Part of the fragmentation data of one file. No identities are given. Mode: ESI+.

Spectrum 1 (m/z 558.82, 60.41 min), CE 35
(449.38,235);(480.70,182);(493.46,280);(495.32,182);(498.33,327);(499.25,236);(500.94,410);(502.54,230);(514.79,194);(516.00,262);(532.60,338);(540.37,728);(541.35,710);(542.44,369);(543.47,592);(545.39,187);(546.23,627);(547.17,491);(548.38,392);(549.44,999);(550.25,287);(559.05,205)

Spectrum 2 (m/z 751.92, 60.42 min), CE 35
(535.15,289);(625.65,233);(637.34,233);(666.11,238);(680.26,254);(687.26,302);(689.07,284);(690.02,217);(692.13,246);(695.42,225);(707.50,594);(708.29,469);(732.39,164);(733.51,999);(734.16,248);(736.33,694);(737.32,231);(739.41,593);(740.32,565);(741.05,258);(742.39,800);(743.14,353)

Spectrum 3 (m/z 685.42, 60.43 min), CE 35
(537.37,430);(578.47,176);(591.91,187);(614.33,287);(619.99,266);(621.58,184);(622.95,196);(623.98,459);(629.85,277);(641.83,595);(664.89,169);(665.65,171);(666.68,300);(667.48,661);(669.53,291);(670.61,664);(671.46,547);(673.09,999);(673.91,270);(674.67,345);(675.88,950);(676.70,586)

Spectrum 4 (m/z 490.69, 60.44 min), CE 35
(288.13,182);(289.24,70);(307.49,79);(369.95,163);(378.63,105);(379.37,78);(401.39,393);(402.47,157);(405.48,115);(414.55,254);(419.53,867);(420.41,131);(428.51,526);(429.38,85);(446.05,98);(447.07,97);(471.99,144);(473.16,115);(477.86,535);(478.55,999);(480.65,77);(481.68,149)

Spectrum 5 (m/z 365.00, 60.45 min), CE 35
(294.09,369);(305.01,289);(319.98,622);(320.86,999);(321.80,952);(322.81,374);(323.85,415);(337.41,325);(338.92,339);(339.73,300);(341.81,348);(346.37,569);(347.30,811);(350.14,436);(351.32,360);(352.99,535);(354.99,695);(355.92,563);(356.77,334);(357.84,406);(359.64,516);(364.64,957)

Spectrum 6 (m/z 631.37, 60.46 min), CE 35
(423.39,199);(502.83,288);(506.64,195);(519.16,315);(556.69,206);(560.76,186);(567.79,257);(572.59,253);(575.57,355);(587.52,270);(588.45,347);(605.72,178);(611.46,330);(612.37,353);(613.09,589);(614.39,405);(615.13,470);(616.82,915);(618.36,310);(619.72,999);(622.03,602);(622.93,276)

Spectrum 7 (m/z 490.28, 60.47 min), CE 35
(253.84,54);(288.20,157);(307.42,77);(335.18,57);(349.43,52);(369.93,172);(379.02,194);(401.27,411);(402.35,103);(405.54,83);(414.60,175);(419.24,498);(419.95,307);(428.43,424);(446.71,45);(472.22,97);(473.21,44);(475.21,44);(478.10,999);(479.07,84);(480.61,85);(481.46,74)

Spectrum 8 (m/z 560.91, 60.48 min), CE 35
(446.64,115);(484.62,109);(485.85,130);(486.87,119);(500.36,198);(502.05,159);(503.05,114);(516.18,207);(516.88,102);(517.91,127);(518.82,189);(519.67,114);(535.25,103);(542.37,504);(543.33,552);(544.52,406);(545.65,528);(548.76,999);(549.93,316);(550.60,406);(551.47,664);(552.61,252)

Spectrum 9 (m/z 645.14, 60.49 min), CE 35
(516.41,212);(566.78,221);(571.96,367);(572.94,477);(579.98,311);(584.88,465);(586.34,228);(587.59,384);(588.49,210);(600.53,354);(601.49,197);(602.18,205);(603.07,508);(625.03,212);(626.60,910);(627.63,785);(628.75,554);(630.03,518);(632.91,999);(634.29,577);(635.41,849);(636.38,200)

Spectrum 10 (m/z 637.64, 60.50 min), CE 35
(517.45,296);(563.47,682);(565.70,282);(573.05,292);(576.56,277);(578.98,333);(580.28,376);(583.02,280);(592.73,460);(593.92,472);(594.76,308);(618.51,308);(619.57,524);(620.74,999);(621.70,640);(622.83,428);(623.66,483);(625.26,385);(626.65,659);(627.62,286);(629.24,378);(637.26,605)

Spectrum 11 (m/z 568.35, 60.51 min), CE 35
(440.91,415);(494.77,150);(495.78,116);(506.22,279);(507.24,117);(508.30,128);(511.33,139);(523.71,320);(524.63,999);(540.84,152);(549.70,136);(550.42,370);(551.65,266);(552.71,348);(553.43,197);(554.22,170);(555.15,142);(556.16,573);(557.11,285);(557.98,222);(558.97,422);(559.73,157)

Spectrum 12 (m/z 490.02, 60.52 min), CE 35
(253.63,51);(288.29,135);(294.36,52);(307.21,52);(335.29,48);(349.29,57);(369.80,183);(378.84,136);(401.38,381);(405.33,100);(414.37,143);(419.36,554);(428.25,398);(428.87,89);(446.36,44);(468.92,61);(471.51,90);(472.30,54);(473.63,58);(477.93,999);(480.64,61);(481.67,62)

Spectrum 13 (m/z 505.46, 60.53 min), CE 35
(417.25,255);(433.66,303);(435.61,293);(441.57,243);(444.09,358);(446.44,249);(447.13,335);(451.73,284);(461.08,262);(461.92,450);(463.05,362);(478.62,230);(486.49,323);(487.15,999);(488.17,694);(490.04,307);(490.81,368);(493.05,406);(494.56,316);(495.71,559);(496.46,757);(505.73,271)

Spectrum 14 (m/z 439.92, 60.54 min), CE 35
(325.81,133);(349.88,114);(367.84,150);(370.09,171);(383.88,159);(385.17,148);(395.63,999);(396.73,210);(397.56,138);(399.01,135);(411.68,455);(413.59,362);(421.57,417);(422.54,382);(425.14,143);(427.93,315);(428.93,165);(429.84,214);(430.80,513);(431.72,146);(433.75,118);(439.71,575)

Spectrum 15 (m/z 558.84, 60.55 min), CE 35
(443.02,185);(449.40,257);(469.23,186);(486.92,278);(494.01,302);(495.12,302);(498.11,321);(499.12,273);(500.18,219);(500.97,180);(514.60,477);(515.75,210);(516.45,275);(540.29,490);(541.23,699);(543.04,378);(543.84,258);(545.90,422);(546.87,999);(549.02,679);(549.63,682);(550.33,307)

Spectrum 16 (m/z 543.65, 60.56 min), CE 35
(420.27,218);(475.43,871);(476.42,251);(483.16,153);(484.51,999);(498.60,403);(499.59,476);(500.31,151);(516.39,186);(524.78,160);(525.53,457);(526.49,213);(527.37,132);(528.10,279);(529.14,231);(530.99,193);(531.98,494);(532.99,137);(534.05,427);(535.70,173);(537.03,129);(543.62,192)

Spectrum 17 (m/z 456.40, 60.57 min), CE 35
(365.83,425);(378.36,337);(383.75,380);(396.97,276);(397.84,254);(411.77,581);(412.81,374);(413.85,310);(414.81,464);(416.95,451);(428.22,242);(436.88,450);(438.25,999);(439.23,447);(440.71,949);(444.37,508);(445.14,403);(446.75,773);(447.43,837);(449.18,272);(450.20,433);(456.65,578)

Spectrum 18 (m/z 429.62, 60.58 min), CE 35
(341.09,458);(356.81,111);(358.02,226);(358.71,999);(359.79,263);(366.66,104);(374.72,89);(384.82,714);(385.83,85);(387.02,98);(401.22,84);(402.63,291);(403.95,143);(410.83,204);(412.04,182);(413.28,97);(414.17,87);(417.90,104);(419.24,95);(419.94,176);(420.77,207);(429.91,118)

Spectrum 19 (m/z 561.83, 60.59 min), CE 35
(448.28,85);(473.20,101);(482.91,119);(489.09,96);(497.51,118);(500.80,96);(502.69,129);(516.96,220);(517.85,90);(518.59,117);(541.89,105);(542.90,147);(543.66,242);(544.56,223);(545.73,209);(546.68,210);(547.80,110);(549.71,999);(551.18,328);(552.25,565);(553.01,249);(553.82,85)

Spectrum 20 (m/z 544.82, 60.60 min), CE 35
(420.37,445);(421.03,203);(431.12,193);(451.53,220);(475.51,303);(476.92,248);(481.02,242);(484.29,518);(499.45,286);(500.30,945);(501.25,597);(502.10,197);(503.02,272);(524.79,277);(526.42,605);(527.38,711);(528.78,475);(532.53,999);(533.77,248);(534.51,403);(535.38,675);(536.18,450)

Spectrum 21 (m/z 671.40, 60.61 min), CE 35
(497.54,240);(581.89,223);(589.48,237);(595.62,300);(596.95,616);(598.39,554);(599.20,521);(606.64,312);(607.72,290);(610.22,231);(626.48,214);(627.53,498);(652.57,289);(653.50,595);(654.42,281);(656.01,863);(658.96,275);(659.74,999);(661.69,863);(662.49,586);(664.98,242);(671.75,209)

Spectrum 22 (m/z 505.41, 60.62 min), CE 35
(433.02,332);(433.97,289);(435.84,244);(441.17,347);(447.00,538);(460.76,368);(461.85,315);(462.73,623);(463.96,365);(477.75,382);(486.32,237);(487.26,874);(488.45,999);(489.62,551);(490.59,263);(491.70,338);(492.87,319);(493.63,706);(495.68,723);(496.48,613);(497.47,375);(505.71,300)

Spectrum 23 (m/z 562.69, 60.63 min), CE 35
(489.72,79);(498.79,129);(501.92,143);(503.79,79);(517.47,80);(518.25,72);(519.15,155);(520.20,81);(522.11,63);(541.97,71);(542.59,121);(543.93,170);(544.61,123);(545.36,250);(546.33,329);(547.48,320);(548.70,73);(549.81,109);(550.54,999);(551.67,105);(552.65,430);(553.76,696)

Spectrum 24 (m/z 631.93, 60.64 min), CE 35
(474.18,208);(475.20,469);(503.69,227);(508.60,205);(514.46,525);(559.72,215);(568.90,214);(570.30,226);(576.44,196);(581.19,198);(587.65,323);(589.27,574);(611.64,414);(613.19,684);(614.23,999);(616.09,224);(616.95,366);(619.50,547);(620.27,617);(621.29,389);(622.69,577);(624.23,201)

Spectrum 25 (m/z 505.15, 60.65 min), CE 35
(377.26,298);(414.97,207);(432.15,209);(433.98,222);(435.71,249);(451.57,224);(460.38,391);(461.11,277);(461.77,382);(462.83,245);(478.72,244);(479.72,207);(486.24,447);(487.25,999);(488.36,276);(489.36,468);(490.21,679);(492.65,229);(493.32,412);(494.20,384);(495.58,871);(496.49,416)

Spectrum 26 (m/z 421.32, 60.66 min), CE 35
(330.75,354);(331.87,906);(348.31,580);(349.55,502);(350.57,377);(362.09,345);(376.14,367);(377.15,999);(378.16,545);(380.02,334);(385.75,356);(392.82,394);(393.84,547);(394.61,575);(402.24,348);(403.21,911);(404.09,367);(406.42,402);(407.56,363);(411.28,751);(412.56,462);(413.40,680)

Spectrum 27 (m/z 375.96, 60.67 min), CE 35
(246.83,479);(249.95,225);(264.69,416);(303.90,225);(318.97,218);(330.85,620);(331.88,999);(332.78,729);(334.80,216);(348.89,360);(349.78,382);(352.77,261);(357.07,341);(358.12,602);(359.25,290);(361.63,451);(363.79,517);(366.45,723);(369.78,404);(370.62,292);(371.61,227);(375.57,556)

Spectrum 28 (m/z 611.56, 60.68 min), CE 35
(354.99,388);(356.23,296);(399.00,223);(504.95,225);(518.87,267);(521.94,229);(528.51,214);(537.66,406);(538.55,419);(539.56,210);(550.54,364);(551.80,307);(566.92,235);(567.96,611);(571.40,235);(591.58,342);(593.63,482);(594.65,486);(596.26,364);(599.43,971);(601.99,999);(611.74,227)

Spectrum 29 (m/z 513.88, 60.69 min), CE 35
(175.00,353);(227.16,154);(271.09,335);(288.18,163);(401.03,152);(441.52,253);(443.76,181);(450.14,154);(451.40,186);(457.00,205);(468.78,199);(469.73,232);(470.62,255);(495.43,449);(496.33,415);(497.55,999);(498.61,482);(499.37,283);(501.64,223);(504.16,668);(504.95,429);(513.70,301)

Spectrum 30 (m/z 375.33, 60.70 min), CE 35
(246.89,458);(249.32,314);(250.69,286);(306.12,326);(318.03,311);(318.97,379);(330.87,830);(331.72,999);(332.85,378);(346.74,342);(348.39,897);(351.93,319);(356.95,975);(358.08,331);(360.96,359);(363.61,284);(364.72,372);(365.48,447);(366.32,409);(366.95,285);(369.71,426);(372.14,598)

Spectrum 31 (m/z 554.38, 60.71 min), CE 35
(406.22,87);(413.33,157);(420.25,148);(479.94,106);(481.82,110);(484.12,88);(489.95,116);(497.39,107);(509.50,103);(510.63,155);(511.51,151);(513.31,95);(536.14,238);(536.94,118);(537.74,105);(538.74,90);(539.39,89);(541.44,148);(542.19,146);(543.23,188);(544.18,107);(545.02,999)

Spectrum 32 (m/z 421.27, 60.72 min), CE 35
(316.74,277);(330.84,755);(331.95,539);(348.34,435);(349.03,390);(349.73,272);(354.30,224);(362.96,234);(364.94,268);(376.88,869);(378.04,388);(392.93,369);(394.69,402);(395.77,221);(402.01,291);(403.15,958);(404.17,591);(410.44,292);(411.81,999);(412.82,675);(414.03,323);(415.75,355)

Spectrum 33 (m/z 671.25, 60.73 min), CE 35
(540.89,193);(579.72,280);(598.36,520);(599.58,197);(608.15,258);(609.13,273);(609.86,242);(626.96,361);(628.97,223);(634.44,170);(650.76,176);(651.42,246);(652.86,999);(653.72,293);(654.58,369);(655.88,796);(656.82,302);(657.94,436);(658.72,376);(659.58,396);(661.76,427);(662.51,547)

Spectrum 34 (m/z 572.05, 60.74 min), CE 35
(464.33,107);(481.91,133);(493.42,135);(497.72,255);(498.59,142);(499.77,118);(510.11,146);(511.37,144);(527.34,155);(528.11,125);(529.17,114);(531.33,152);(551.49,176);(553.60,486);(554.45,291);(555.25,254);(556.24,372);(556.96,292);(559.77,640);(560.97,240);(562.40,999);(563.40,100)

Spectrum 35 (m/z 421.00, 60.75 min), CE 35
(330.89,456);(331.98,446);(353.63,342);(362.06,343);(364.14,401);(376.14,717);(377.02,602);(377.93,631);(379.94,402);(393.23,389);(394.35,460);(396.98,449);(402.36,979);(403.48,675);(404.34,426);(406.44,459);(410.80,666);(411.77,999);(412.67,411);(414.68,434);(416.24,363);(420.60,977)

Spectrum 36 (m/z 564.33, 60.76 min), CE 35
(473.77,161);(489.76,170);(490.68,160);(502.12,222);(503.99,268);(505.96,178);(507.35,170);(519.96,238);(521.09,256);(522.81,175);(545.88,322);(546.59,370);(547.34,170);(548.10,398);(548.99,536);(549.88,172);(550.81,163);(551.86,697);(552.61,731);(553.74,534);(554.79,999);(555.59,292)

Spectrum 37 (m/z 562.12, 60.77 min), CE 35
(472.09,82);(475.22,79);(492.64,76);(495.48,120);(498.60,158);(501.38,97);(503.46,105);(504.14,76);(517.58,102);(518.61,186);(519.96,91);(541.74,135);(543.54,340);(544.35,266);(545.60,296);(546.42,178);(547.60,197);(549.93,999);(550.75,138);(551.49,128);(552.56,483);(553.78,129)

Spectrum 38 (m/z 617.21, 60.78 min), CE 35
(447.52,322);(530.00,283);(537.90,465);(539.52,587);(544.41,311);(547.67,587);(549.28,366);(552.88,502);(553.57,317);(554.95,384);(572.99,899);(596.80,585);(598.20,869);(599.45,753);(600.43,541);(601.05,919);(601.69,917);(602.55,841);(603.65,744);(605.22,999);(608.09,639);(616.83,915)

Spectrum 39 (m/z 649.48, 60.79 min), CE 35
(516.14,305);(568.08,266);(573.70,356);(574.69,390);(576.09,453);(578.63,266);(579.88,331);(582.06,342);(584.30,257);(588.13,395);(604.56,399);(605.48,470);(606.38,576);(607.62,273);(629.03,388);(631.15,974);(633.17,798);(634.72,788);(635.96,327);(637.06,954);(640.27,999);(641.28,376)

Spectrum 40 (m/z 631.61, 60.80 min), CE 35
(501.10,519);(502.94,295);(548.37,357);(556.31,612);(561.00,285);(564.23,334);(566.71,357);(570.23,559);(571.83,341);(573.54,638);(575.81,266);(587.32,536);(588.45,310);(590.82,418);(606.84,323);(613.21,869);(614.25,999);(615.54,588);(616.31,631);(617.11,527);(619.51,679);(622.59,953)

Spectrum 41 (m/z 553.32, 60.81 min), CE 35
(478.71,552);(479.71,239);(480.72,500);(482.34,315);(488.82,338);(492.94,211);(494.07,248);(496.52,415);(508.62,428);(509.65,317);(510.55,370);(526.68,250);(535.10,608);(536.00,223);(536.91,392);(537.90,334);(539.09,232);(541.20,991);(542.91,442);(543.87,999);(544.53,575);(545.58,192)

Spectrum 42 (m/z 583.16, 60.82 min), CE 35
(476.96,257);(494.84,237);(508.88,208);(510.24,230);(516.04,307);(518.73,235);(519.76,350);(522.39,338);(523.44,247);(538.14,245);(538.81,348);(556.56,225);(565.01,700);(566.69,546);(568.15,583);(569.16,251);(570.71,451);(571.39,219);(572.37,364);(573.77,999);(574.77,470);(582.88,311)

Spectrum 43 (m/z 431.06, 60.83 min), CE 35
(341.17,246);(342.13,444);(343.18,215);(358.75,636);(359.76,999);(360.69,457);(386.48,697);(387.23,183);(390.97,231);(392.11,229);(402.70,244);(404.88,468);(405.88,274);(407.63,199);(412.21,360);(413.11,470);(414.20,243);(415.23,377);(421.50,559);(422.49,561);(426.59,197);(431.11,265)

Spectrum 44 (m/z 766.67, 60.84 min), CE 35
(422.27,289);(475.54,825);(485.35,246);(623.91,303);(637.40,469);(642.89,258);(653.15,279);(675.24,248);(680.93,972);(684.23,236);(693.44,310);(702.63,232);(703.50,214);(722.19,411);(746.47,218);(748.48,999);(749.28,427);(750.26,336);(751.07,330);(754.12,420);(756.89,488);(757.68,292)

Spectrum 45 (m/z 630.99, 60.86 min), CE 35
(345.28,209);(502.41,320);(503.69,241);(518.58,207);(523.97,276);(552.12,319);(555.44,447);(565.39,228);(566.69,375);(572.78,209);(586.50,531);(588.28,258);(611.34,232);(612.80,999);(613.47,401);(614.57,653);(615.60,929);(618.35,557);(619.28,208);(620.54,214);(621.70,336);(622.37,270)

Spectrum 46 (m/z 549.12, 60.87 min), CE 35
(395.44,250);(411.77,215);(420.27,432);(428.51,543);(439.54,326);(475.40,588);(483.48,372);(484.58,391);(489.63,278);(504.27,227);(505.00,295);(506.04,228);(508.16,324);(530.55,999);(531.51,502);(532.65,238);(533.86,518);(536.56,715);(537.20,392);(538.10,673);(539.40,807);(540.14,936)

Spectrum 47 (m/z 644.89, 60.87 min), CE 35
(428.84,220);(508.04,160);(523.47,116);(561.15,144);(570.71,224);(571.84,116);(573.54,115);(578.96,165);(586.76,285);(587.95,141);(600.01,175);(601.58,183);(602.49,999);(624.85,187);(626.57,800);(627.46,419);(628.62,206);(629.50,319);(632.89,225);(633.83,199);(634.93,423);(635.84,407)

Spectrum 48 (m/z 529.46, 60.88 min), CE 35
(382.93,262);(439.91,265);(447.02,346);(454.97,347);(457.21,327);(465.18,308);(471.21,341);(473.30,304);(484.74,410);(485.39,415);(487.91,401);(502.53,337);(511.28,899);(512.40,687);(513.51,631);(514.29,276);(515.78,344);(517.38,999);(518.35,550);(519.16,288);(520.15,377);(529.82,321)

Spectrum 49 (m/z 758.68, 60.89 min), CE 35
(288.15,208);(353.09,200);(387.26,169);(422.31,185);(440.32,182);(467.27,344);(468.29,279);(475.44,415);(485.31,415);(516.48,184);(573.59,296);(620.79,138);(629.95,146);(664.46,251);(673.52,999);(677.56,270);(694.56,131);(740.34,703);(741.04,426);(741.90,196);(745.99,141);(749.43,401)

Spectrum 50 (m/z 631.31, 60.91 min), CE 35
(512.17,221);(544.51,243);(550.24,227);(559.00,479);(561.16,310);(564.77,221);(571.78,250);(586.16,415);(587.75,262);(588.56,300);(591.12,282);(605.62,223);(612.13,332);(612.75,258);(613.49,999);(614.69,500);(616.21,602);(618.74,826);(619.71,248);(621.26,537);(622.02,515);(622.79,371)

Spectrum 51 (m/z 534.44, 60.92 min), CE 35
(461.50,309);(462.78,328);(471.92,285);(474.37,720);(475.29,422);(476.10,289);(476.98,569);(490.17,700);(490.90,391);(491.70,300);(492.63,399);(515.53,450);(516.31,765);(517.30,333);(518.16,395);(519.04,408);(520.05,288);(522.14,437);(523.32,596);(524.25,362);(525.14,999);(525.99,567)

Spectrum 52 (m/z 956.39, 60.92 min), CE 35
(390.16,46);(447.30,230);(461.25,42);(601.34,55);(633.47,142);(690.55,412);(691.46,86);(730.38,116);(748.40,51);(752.69,38);(759.50,50);(761.61,42);(777.49,999);(778.66,173);(788.22,40);(797.10,55);(823.65,54);(832.68,94);(890.59,323);(891.71,55);(938.30,381);(939.12,47)

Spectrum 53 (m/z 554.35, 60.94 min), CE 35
(404.45,144);(413.52,406);(471.60,135);(479.84,154);(484.75,113);(489.98,162);(490.73,136);(492.49,126);(496.54,110);(497.51,140);(509.77,212);(510.62,126);(511.79,123);(512.99,109);(536.03,524);(537.14,107);(538.76,359);(539.43,142);(541.12,197);(542.21,308);(543.39,475);(545.04,999)

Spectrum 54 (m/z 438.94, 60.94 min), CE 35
(348.87,502);(366.14,317);(366.91,643);(368.12,399);(369.78,290);(376.44,314);(393.91,339);(395.04,933);(395.89,999);(396.95,314);(411.54,414);(412.74,310);(413.68,357);(420.38,575);(421.29,605);(422.30,415);(423.99,366);(427.37,305);(428.82,505);(429.70,862);(432.18,366);(438.61,628)

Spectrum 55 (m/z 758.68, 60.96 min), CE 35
(288.17,217);(353.15,172);(354.18,148);(387.33,111);(422.30,108);(440.43,130);(450.23,128);(467.24,245);(468.31,223);(475.39,334);(485.30,324);(516.47,215);(565.46,111);(573.52,325);(620.90,110);(630.08,221);(664.41,289);(673.47,812);(677.54,199);(739.92,130);(740.80,999);(749.44,424)

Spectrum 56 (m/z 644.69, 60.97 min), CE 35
(448.31,212);(516.89,300);(554.46,262);(562.52,245);(569.09,240);(570.78,268);(572.76,292);(576.88,259);(582.68,228);(586.55,614);(599.72,221);(600.42,265);(602.61,456);(618.69,212);(626.28,999);(627.45,831);(628.48,494);(629.62,777);(632.24,414);(633.15,320);(634.54,513);(635.41,410)

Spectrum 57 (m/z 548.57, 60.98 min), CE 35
(473.66,207);(475.24,247);(485.27,223);(487.48,229);(490.98,188);(504.16,609);(505.08,199);(506.41,211);(507.71,223);(522.65,184);(528.32,263);(530.20,493);(530.88,293);(531.58,330);(533.47,515);(535.71,194);(536.51,470);(537.63,253);(538.29,216);(539.26,999);(539.91,287);(542.01,222)

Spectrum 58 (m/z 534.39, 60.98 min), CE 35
(414.26,244);(455.31,154);(457.69,194);(458.95,170);(460.83,173);(465.10,153);(472.07,250);(474.44,679);(475.30,187);(476.09,211);(490.22,485);(492.10,229);(515.00,151);(516.20,805);(517.15,309);(518.23,390);(519.02,271);(520.75,179);(521.94,409);(522.73,502);(524.11,376);(525.13,999)

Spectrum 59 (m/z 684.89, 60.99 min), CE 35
(605.48,169);(612.04,265);(612.93,172);(614.09,265);(615.97,239);(619.85,433);(622.15,409);(623.06,279);(624.61,189);(642.00,559);(644.09,169);(666.65,999);(668.70,201);(669.49,188);(670.64,362);(671.35,208);(672.13,443);(672.82,406);(674.04,370);(675.23,588);(676.29,208);(677.10,179)

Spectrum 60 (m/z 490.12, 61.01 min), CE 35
(218.98,35);(253.77,56);(288.23,134);(294.36,52);(307.37,75);(349.17,52);(369.89,124);(378.84,204);(401.38,411);(402.42,42);(405.42,87);(414.21,87);(415.05,34);(419.35,447);(428.44,384);(446.18,62);(469.67,38);(471.67,60);(472.54,79);(476.35,30);(478.01,999);(481.15,67)
